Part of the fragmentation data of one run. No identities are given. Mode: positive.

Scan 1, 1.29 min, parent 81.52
#mz|Intensity %
77.0174|9
79.0185|89
79.0549|100

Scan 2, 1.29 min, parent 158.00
#mz|Intensity %
78.9977|11
97.0081|22
106.9924|84
125.0028|100
158.0029|5

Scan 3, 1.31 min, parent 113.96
#mz|Intensity %
79.0548|8
90.9483|100
91.0579|11
96.0813|5
108.9588|7

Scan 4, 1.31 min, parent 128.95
#mz|Intensity %
82.9427|2
83.0498|4
83.0861|18
87.9450|5
88.9689|12
93.0704|2
101.0603|2
105.9555|2
111.0808|15
128.9510|100

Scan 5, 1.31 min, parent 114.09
#mz|Intensity %
79.0548|6
90.9482|78
91.0577|7
96.0814|3
108.9587|6
114.0917|100

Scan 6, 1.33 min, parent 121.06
#mz|Intensity %
79.0546|4
79.9495|60
91.0547|24
93.0704|92
95.0499|6
97.9598|11
103.0546|4
115.9703|100

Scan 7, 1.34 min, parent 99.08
#mz|Intensity %
77.9994|13
79.0185|2
79.0548|20
80.9457|72
81.0705|100
87.0046|64
88.0048|34
90.9481|7
97.0100|15
99.0809|30

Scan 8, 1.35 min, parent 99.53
#mz|Intensity %
79.0185|9
79.0549|17
80.9457|39
81.0705|88
81.9456|4
83.0860|15
86.0041|17
87.0047|11
88.0048|100
97.0098|22

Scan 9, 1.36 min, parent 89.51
#mz|Intensity %
77.9994|25
87.0046|100

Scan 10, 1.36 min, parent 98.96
#mz|Intensity %
77.9994|17
79.0548|6
80.9456|40
81.0704|34
87.0046|100
88.0048|8
90.9482|6
96.0099|7
97.0100|6
98.9561|10

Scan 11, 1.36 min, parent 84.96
#mz|Intensity %
82.8058|1
84.9603|100

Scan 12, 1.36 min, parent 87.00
#mz|Intensity %
77.9993|100

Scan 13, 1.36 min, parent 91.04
#mz|Intensity %
79.0185|74
88.0047|54
88.0238|12
89.0024|64
91.0396|100

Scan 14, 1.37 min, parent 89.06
#mz|Intensity %
77.9994|21
87.0046|100

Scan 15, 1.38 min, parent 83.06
#mz|Intensity %
80.0350|52
81.0873|11
83.0608|100

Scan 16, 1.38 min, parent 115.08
#mz|Intensity %
78.9504|4
79.0549|5
90.9481|8
91.9484|6
94.9533|3
97.0294|5
97.0653|100
97.1016|4
100.0938|4

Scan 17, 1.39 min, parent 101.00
#mz|Intensity %
82.0116|3
82.9426|3
83.0498|100
89.0026|15
90.0013|2
98.0077|3
101.0037|3

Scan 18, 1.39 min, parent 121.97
#mz|Intensity %
80.9457|75
98.9561|21
116.9665|100

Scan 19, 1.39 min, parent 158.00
#mz|Intensity %
78.9975|13
97.0080|22
102.0920|4
106.9923|88
111.9690|2
125.0027|100
158.0029|5

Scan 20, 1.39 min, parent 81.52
#mz|Intensity %
79.0186|75
79.0549|100

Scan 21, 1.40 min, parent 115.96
#mz|Intensity %
75.0268|72
75.8843|3
80.9456|3
84.9605|4
92.9486|7
93.0372|100
98.0687|4
103.9404|3

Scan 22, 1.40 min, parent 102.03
#mz|Intensity %
78.9977|33
79.0185|100
84.0532|28
88.0237|17
97.0080|55

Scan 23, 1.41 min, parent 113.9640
#mz|Intensity %
79.0549|6
86.0608|2
90.9483|100
91.0579|8
96.0812|5
108.9588|9
113.9642|46

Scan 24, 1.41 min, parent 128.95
#mz|Intensity %
83.0497|3
83.0861|24
87.9452|6
88.9690|15
93.0706|3
101.0603|2
105.9555|5
111.0807|16
114.9714|1
128.9509|100

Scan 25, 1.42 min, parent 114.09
#mz|Intensity %
79.0548|5
90.9482|91
91.0578|8
96.0813|4
108.9586|9
114.0916|100

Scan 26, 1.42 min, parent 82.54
#mz|Intensity %
79.5203|9
80.0350|100

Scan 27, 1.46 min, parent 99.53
#mz|Intensity %
76.9991|9
79.0185|16
79.0548|22
80.9457|43
81.0705|99
83.0861|11
86.0042|22
87.0046|5
88.0048|100
97.0100|30

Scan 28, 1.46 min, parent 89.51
#mz|Intensity %
77.9994|24
87.0046|100

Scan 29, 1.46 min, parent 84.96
#mz|Intensity %
84.9603|100
85.0291|11
85.0654|13

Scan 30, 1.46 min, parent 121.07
#mz|Intensity %
79.0546|4
79.9495|76
91.0548|30
93.0704|97
95.0496|5
97.9599|22
103.0549|4
105.0705|3
114.9711|3
115.9702|100

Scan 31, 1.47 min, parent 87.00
#mz|Intensity %
77.9993|100
85.0075|43

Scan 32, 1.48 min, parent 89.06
#mz|Intensity %
77.9994|26
87.0046|100

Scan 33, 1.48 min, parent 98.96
#mz|Intensity %
77.9993|16
79.0548|5
80.9456|36
81.0704|38
87.0046|100
88.0047|9
90.9480|8
96.0099|6
97.0100|5
98.9563|7

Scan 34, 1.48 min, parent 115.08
#mz|Intensity %
78.9501|7
79.0548|10
86.0693|4
91.9483|5
97.0652|100

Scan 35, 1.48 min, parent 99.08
#mz|Intensity %
77.9994|14
79.0548|21
80.9456|81
81.0705|100
87.0046|58
88.0048|43
90.9482|8
96.0098|2
97.0099|11
99.0809|31

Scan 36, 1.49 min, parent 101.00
#mz|Intensity %
82.9426|9
83.0497|100
83.0862|4
84.0894|3
89.0024|10
90.0013|2
101.0037|2

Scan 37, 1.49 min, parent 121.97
#mz|Intensity %
80.9457|77
98.9561|22
116.9665|100

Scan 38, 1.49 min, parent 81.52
#mz|Intensity %
79.0185|87
79.0550|100

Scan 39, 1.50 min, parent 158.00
#mz|Intensity %
78.9976|13
97.0080|24
106.9924|86
111.9689|2
125.0028|100
158.0027|4

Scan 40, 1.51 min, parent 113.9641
#mz|Intensity %
79.0549|5
90.9482|100
91.0578|11
96.0814|5
108.9586|9
113.9640|45

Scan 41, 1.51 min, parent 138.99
#mz|Intensity %
79.9495|25
97.9599|12
114.9715|3
115.9704|100
116.9725|3
121.0287|7

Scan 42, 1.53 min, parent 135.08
#mz|Intensity %
79.0548|26
91.0548|4
93.0706|10
95.0497|33
97.0083|4
105.0704|7
107.0495|69
107.0860|100
117.0699|6
135.0805|72

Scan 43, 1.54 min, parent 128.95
#mz|Intensity %
83.0498|7
83.0862|25
87.9450|5
88.9690|13
93.0705|2
101.0600|2
105.9556|4
111.0447|2
111.0808|15
128.9510|100

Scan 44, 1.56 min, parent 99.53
#mz|Intensity %
76.9990|5
79.0186|9
79.0550|21
80.9457|31
81.0705|100
83.0864|14
86.0041|22
87.0049|5
88.0048|87
97.0100|34

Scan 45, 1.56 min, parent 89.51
#mz|Intensity %
75.4967|6
77.9994|26
87.0046|100
87.5058|3

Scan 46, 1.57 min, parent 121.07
#mz|Intensity %
79.9495|67
91.0548|29
93.0704|92
95.0496|3
97.9600|19
103.0546|5
105.0704|3
115.9703|100

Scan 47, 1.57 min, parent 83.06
#mz|Intensity %
80.0350|75
83.0609|100

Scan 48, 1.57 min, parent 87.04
#mz|Intensity %
77.9996|81
85.0074|100

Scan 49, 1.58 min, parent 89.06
#mz|Intensity %
77.9994|24
87.0046|100

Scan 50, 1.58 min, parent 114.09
#mz|Intensity %
79.0549|4
90.9482|75
91.0579|5
96.0811|4
108.9586|6
114.0917|100

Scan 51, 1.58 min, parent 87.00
#mz|Intensity %
77.9995|100

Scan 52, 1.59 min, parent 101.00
#mz|Intensity %
82.9425|4
83.0498|100
83.0861|3
89.0025|11
90.0013|2
98.0079|4

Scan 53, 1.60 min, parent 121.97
#mz|Intensity %
80.9457|71
98.9561|20
116.9665|100

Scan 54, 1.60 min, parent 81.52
#mz|Intensity %
79.0184|100
79.0548|91

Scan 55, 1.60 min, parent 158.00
#mz|Intensity %
78.9978|15
97.0081|23
102.0917|4
106.9924|92
111.9689|2
125.0027|100
158.0026|5

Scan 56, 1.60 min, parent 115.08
#mz|Intensity %
78.9504|4
79.0548|4
90.9482|7
91.9486|4
97.0287|4
97.0652|100

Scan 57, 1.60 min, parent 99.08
#mz|Intensity %
77.9994|24
79.0186|3
79.0549|22
80.9457|73
81.0705|100
87.0046|79
88.0048|52
90.9482|8
97.0101|19
99.0810|28

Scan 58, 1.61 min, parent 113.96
#mz|Intensity %
79.0549|6
90.9483|100
91.0580|12
108.9588|7

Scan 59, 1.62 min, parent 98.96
#mz|Intensity %
77.9995|13
79.0548|13
80.9456|54
81.0705|59
87.0046|100
88.0049|9
90.9483|8
96.0099|4
97.0100|3

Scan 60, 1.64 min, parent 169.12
#mz|Intensity %
93.0705|12
95.0860|18
107.0860|100
109.1015|21
116.9668|11
117.9664|7
123.1172|30
133.1013|14
151.1120|44
169.1217|7

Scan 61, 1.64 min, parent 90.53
#mz|Intensity %
79.0185|84
88.0049|100
88.0238|23

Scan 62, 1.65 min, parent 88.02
#mz|Intensity %
76.9988|86
79.0184|41
86.0040|100
86.0075|78
88.0227|32

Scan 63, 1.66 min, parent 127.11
#mz|Intensity %
80.9457|52
81.0705|50
84.9604|82
85.0655|19
85.9638|34
98.9561|10
109.0652|22
109.1016|67
116.9661|100
127.1120|27

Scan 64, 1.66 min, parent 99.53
#mz|Intensity %
76.9990|5
79.0549|22
80.9457|33
81.0705|100
81.9456|5
83.0862|13
86.0042|18
87.0045|4
88.0048|100
97.0099|34

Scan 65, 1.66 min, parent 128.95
#mz|Intensity %
83.0496|7
83.0861|23
87.9450|5
88.9690|11
93.0702|2
101.0601|2
105.9555|6
111.0809|16
118.9638|2
128.9510|100

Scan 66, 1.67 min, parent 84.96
#mz|Intensity %
84.9603|100
85.0291|17
85.0514|4
85.0653|13

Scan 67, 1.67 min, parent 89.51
#mz|Intensity %
77.9994|26
87.0046|100

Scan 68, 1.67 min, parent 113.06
#mz|Intensity %
85.0654|10
95.0499|44
95.0861|100
113.0601|74

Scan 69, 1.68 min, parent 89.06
#mz|Intensity %
77.9994|23
87.0046|100

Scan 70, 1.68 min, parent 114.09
#mz|Intensity %
79.0549|4
90.9482|88
91.0579|9
96.0812|2
108.9586|7
114.0917|100

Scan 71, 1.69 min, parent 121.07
#mz|Intensity %
79.9495|78
91.0549|22
93.0704|86
95.0497|13
97.9599|22
103.0546|4
115.9704|100

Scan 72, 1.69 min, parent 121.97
#mz|Intensity %
80.9457|78
98.9561|22
116.9665|100

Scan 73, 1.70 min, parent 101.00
#mz|Intensity %
82.9423|4
83.0497|100
83.0861|2
89.0025|11
90.9481|2
98.0077|2

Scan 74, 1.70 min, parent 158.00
#mz|Intensity %
78.9976|11
97.0081|26
102.0917|2
106.9924|84
125.0028|100
158.0031|4

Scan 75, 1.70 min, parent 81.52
#mz|Intensity %
78.9056|9
79.0185|61
79.0549|100

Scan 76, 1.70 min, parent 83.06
#mz|Intensity %
75.9810|9
80.0350|49
83.0609|100

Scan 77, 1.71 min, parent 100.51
#mz|Intensity %
76.9989|6
77.9889|3
82.0738|6
82.9426|20
83.0497|100
83.0862|40
84.0897|3
86.0042|19
89.0027|72
98.0077|32

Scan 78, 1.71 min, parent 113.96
#mz|Intensity %
79.0548|7
90.9483|100
91.0578|7
96.0815|5
108.9587|7

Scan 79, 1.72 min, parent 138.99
#mz|Intensity %
79.9495|26
93.0705|2
97.9598|11
114.9711|3
115.9704|100
116.9731|3
121.0286|7
138.9860|72

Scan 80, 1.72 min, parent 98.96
#mz|Intensity %
77.9993|17
79.0548|7
80.9457|47
81.0705|45
87.0046|100
88.0046|13
90.9483|7
96.0099|11
97.0101|7
98.9560|13

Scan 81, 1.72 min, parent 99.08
#mz|Intensity %
77.9995|24
79.0187|6
79.0549|22
80.9457|83
81.0705|100
87.0046|82
88.0048|49
90.9481|9
97.0099|13
99.0809|32

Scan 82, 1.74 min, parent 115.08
#mz|Intensity %
91.9489|7
97.0291|4
97.0653|100
97.1018|4

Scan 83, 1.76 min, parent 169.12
#mz|Intensity %
93.0705|14
95.0861|12
107.0859|100
109.1017|16
116.9666|7
117.9662|13
123.1176|31
133.1012|7
151.1119|39
169.1223|6

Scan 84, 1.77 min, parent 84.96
#mz|Intensity %
84.9603|100
85.0291|17
85.0514|2
85.0655|12

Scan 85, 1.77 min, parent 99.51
#mz|Intensity %
76.9989|5
79.0185|30
79.0547|21
80.9457|44
81.0705|100
81.9456|6
83.0861|12
86.0041|20
88.0048|99
97.0101|30

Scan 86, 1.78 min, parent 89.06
#mz|Intensity %
77.9994|32
87.0046|100

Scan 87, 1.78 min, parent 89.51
#mz|Intensity %
75.4967|7
77.9994|27
87.0046|100
87.5061|3

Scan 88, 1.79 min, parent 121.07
#mz|Intensity %
79.9495|71
91.0546|21
93.0705|91
95.0497|6
97.9598|24
103.0548|4
115.9703|100

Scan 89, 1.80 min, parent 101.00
#mz|Intensity %
82.0115|3
82.9428|4
83.0497|100
84.0893|2
84.1077|2
89.0026|14
98.0078|8

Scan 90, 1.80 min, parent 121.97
#mz|Intensity %
80.9457|72
98.9561|21
116.9665|100

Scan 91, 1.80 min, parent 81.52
#mz|Intensity %
79.0187|90
79.0549|100

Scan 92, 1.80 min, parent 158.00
#mz|Intensity %
78.9977|12
97.0081|30
102.0919|6
106.9924|89
125.0027|100
158.0032|6

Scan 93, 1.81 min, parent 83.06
#mz|Intensity %
80.0351|69
83.0610|100

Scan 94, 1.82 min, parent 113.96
#mz|Intensity %
79.0549|9
86.0607|3
90.9482|100
91.0580|7
96.0814|6
108.9587|6

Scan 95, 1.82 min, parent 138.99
#mz|Intensity %
79.9495|26
93.0702|3
97.9599|12
114.9711|3
115.9704|100
116.9727|3
121.0287|9
138.9860|72

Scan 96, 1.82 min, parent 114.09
#mz|Intensity %
79.0550|4
86.0606|3
90.9482|58
91.0582|5
96.0813|3
108.9586|5
114.0917|100

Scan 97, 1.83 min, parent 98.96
#mz|Intensity %
77.9994|15
79.0548|10
80.9457|44
81.0705|44
87.0046|100
88.0046|10
90.9483|7
96.0097|6
97.0101|6

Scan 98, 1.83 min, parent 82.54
#mz|Intensity %
80.0349|100

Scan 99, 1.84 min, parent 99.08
#mz|Intensity %
77.9994|11
79.0184|3
79.0548|19
80.9457|71
81.0705|100
87.0046|58
88.0047|41
90.9482|7
97.0099|15
99.0809|31

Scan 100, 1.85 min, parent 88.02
#mz|Intensity %
76.9987|25
79.0183|19
85.0075|14
86.0071|100
88.0221|48

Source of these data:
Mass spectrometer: Q Exactive
Study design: A mixture of 137 standard compounds at equimolar concentration was serially diluted tenfold from 10 uM to 100 pM to build a calibration curve. Each dilution series was injected three times on different days under identical conditions.
Run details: material: mixture of 137 standard compounds; dose: 1 nM; run type: standard; method: Q Exactive
Project: 137 Standarts QE No Background
